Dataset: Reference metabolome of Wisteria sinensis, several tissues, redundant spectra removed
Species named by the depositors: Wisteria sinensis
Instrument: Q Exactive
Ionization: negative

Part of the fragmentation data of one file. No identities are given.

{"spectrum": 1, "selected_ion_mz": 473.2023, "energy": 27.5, "data": [[55.018,5],[59.012,35],[69.033,100],[71.013,12],[73.028,4],[75.007,4],[85.028,8],[89.023,5],[95.012,4],[97.028,22],[99.008,29],[101.023,5],[113.023,8],[141.018,8],[179.107,3],[185.008,90],[249.061,4],[283.060,7],[287.150,13],[287.186,5],[311.055,15],[437.190,4]]}

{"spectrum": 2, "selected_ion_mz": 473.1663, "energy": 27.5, "data": [[59.013,32],[71.013,23],[75.007,9],[85.028,17],[87.008,39],[88.003,19],[89.023,14],[113.023,19],[132.020,19],[134.036,24],[149.023,30],[160.016,71],[164.047,17],[165.055,10],[175.039,100],[190.026,20],[193.050,53],[205.050,26],[223.061,20],[249.061,14],[267.072,35],[473.169,22]]}

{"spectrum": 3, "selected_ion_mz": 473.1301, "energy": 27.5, "data": [[59.012,19],[71.012,22],[72.992,5],[75.007,15],[85.028,22],[87.007,9],[89.023,8],[95.012,5],[99.008,11],[113.023,30],[121.028,6],[149.023,44],[160.016,5],[164.047,37],[175.039,8],[193.050,6],[205.050,6],[223.061,30],[249.061,35],[267.072,100],[455.119,5],[473.128,64]]}

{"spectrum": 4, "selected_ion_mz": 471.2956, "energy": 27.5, "data": [[59.012,6],[73.108,4],[171.813,3],[277.217,100],[278.221,9],[349.271,4]]}

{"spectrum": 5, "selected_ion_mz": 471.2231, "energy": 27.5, "data": [[59.012,100],[69.033,1],[71.013,4],[73.028,5],[83.012,2],[89.023,2],[101.023,6],[113.023,2],[131.034,1],[161.045,1],[185.009,1]]}

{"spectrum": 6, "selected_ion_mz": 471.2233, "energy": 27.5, "data": [[59.012,100],[71.013,2],[73.028,1],[101.023,2],[113.023,1]]}

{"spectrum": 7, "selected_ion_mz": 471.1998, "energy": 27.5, "data": [[59.012,100],[71.013,18],[73.028,9],[85.028,14],[89.023,8],[93.033,6],[95.013,6],[99.007,9],[101.023,11],[109.028,8],[113.023,9],[125.023,14],[149.995,10],[168.006,13],[211.133,8],[249.061,6],[267.072,6],[299.090,7],[427.270,8],[440.141,6],[446.139,10],[471.204,12]]}

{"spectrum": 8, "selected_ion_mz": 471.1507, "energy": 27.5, "data": [[71.013,1],[85.028,1],[93.033,1],[119.049,100],[120.052,4],[163.039,83],[164.043,3],[173.044,1],[175.039,1],[191.056,1],[471.151,17]]}

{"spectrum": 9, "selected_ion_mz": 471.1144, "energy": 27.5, "data": [[59.012,24],[65.038,6],[67.018,3],[71.012,4],[85.028,3],[91.018,18],[109.028,100],[113.023,6],[121.028,5],[123.044,4],[135.008,34],[137.023,9],[147.044,4],[148.016,3],[153.018,34],[163.039,4],[175.039,3],[177.019,4],[205.050,4],[217.050,3],[385.113,6],[471.114,85]]}

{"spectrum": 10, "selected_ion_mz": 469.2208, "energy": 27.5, "data": [[59.013,100],[69.033,26],[71.013,61],[75.007,18],[85.028,75],[87.007,18],[89.023,21],[93.033,35],[99.007,18],[101.023,26],[108.020,18],[109.028,24],[113.023,31],[134.036,31],[137.023,35],[152.010,27],[163.038,27],[173.044,33],[175.039,27],[205.050,22],[433.240,19],[469.227,93]]}

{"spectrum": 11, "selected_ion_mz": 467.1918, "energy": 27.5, "data": [[59.013,14],[71.012,6],[85.028,6],[93.033,4],[119.012,6],[121.028,4],[134.036,4],[135.044,6],[147.007,5],[149.023,15],[163.039,8],[164.047,18],[175.003,38],[179.071,5],[190.026,100],[191.031,5],[205.050,96],[206.054,4],[223.061,33],[269.081,5],[452.168,4],[467.191,85]]}

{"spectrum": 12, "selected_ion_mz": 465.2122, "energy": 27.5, "data": [[59.013,5],[71.013,7],[101.023,5],[107.049,2],[113.023,3],[135.044,54],[136.051,4],[137.024,3],[159.044,3],[160.052,3],[161.045,5],[164.047,8],[165.019,3],[174.068,22],[175.076,8],[189.091,4],[258.162,100],[259.169,34],[284.090,6],[301.181,5],[421.223,13],[465.211,6]]}
